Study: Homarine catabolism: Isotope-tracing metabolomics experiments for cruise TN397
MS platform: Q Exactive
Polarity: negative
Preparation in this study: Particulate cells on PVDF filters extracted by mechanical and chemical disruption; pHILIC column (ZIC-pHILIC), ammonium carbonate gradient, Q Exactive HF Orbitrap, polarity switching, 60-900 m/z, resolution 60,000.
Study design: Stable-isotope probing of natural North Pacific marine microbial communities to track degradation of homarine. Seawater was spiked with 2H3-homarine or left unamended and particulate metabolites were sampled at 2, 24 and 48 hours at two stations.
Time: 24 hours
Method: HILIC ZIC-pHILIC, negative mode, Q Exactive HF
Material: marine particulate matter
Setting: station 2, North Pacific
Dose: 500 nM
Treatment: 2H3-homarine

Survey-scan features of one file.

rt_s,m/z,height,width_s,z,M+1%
66,146.046,9.6e4,9,-,-
66,170.996,8.2e4,11,-,-
66,201.089,6.6e4,21,-,-
66,218.105,5.7e4,23,-,-
66,108.044,5.5e4,22,-,-
67,76.987,4.7e5,7,-,-
67,213.089,1.6e5,27,-,-
67,93.028,1.1e5,7,-,-
67,94.004,9.0e4,27,-,-
67,85.003,5.9e4,13,-,-
67,116.933,5.6e4,9,-,-
67,147.056,5.6e4,10,-,-
67,126.066,5.3e4,8,-,-
67,164.057,4.7e4,15,-,-
69,96.019,5.5e4,20,-,-
70,80.024,9.8e4,28,-,-
70,123.008,4.3e4,7,-,-
71,136.947,5.5e4,9,-,-
71,119.048,5.4e4,28,-,-
72,297.153,1.1e5,7,-,-
72,426.968,1.0e5,11,-,-
72,96.044,7.0e4,22,-,-
72,176.057,6.7e4,22,-,-
72,465.041,5.1e4,8,-,-
72,126.030,4.5e4,16,-,-
72,114.935,8.4e4,11,-,-
72,365.061,7.4e4,7,-,-
72,169.051,7.4e4,17,-,-
72,119.043,5.9e4,12,-,-
72,178.062,4.7e4,5,-,-
73,61.001,4.3e5,9,-,-
73,170.047,4.7e4,7,-,-
74,273.186,3.6e5,9,-,-
74,265.148,1.9e5,8,-,-
74,351.045,1.7e5,9,-,-
74,401.028,9.2e4,8,-,-
74,194.061,8.2e4,7,-,-
74,125.071,6.6e4,14,-,-
74,417.022,6.0e4,5,-,-
75,301.048,2.1e5,6,-,-
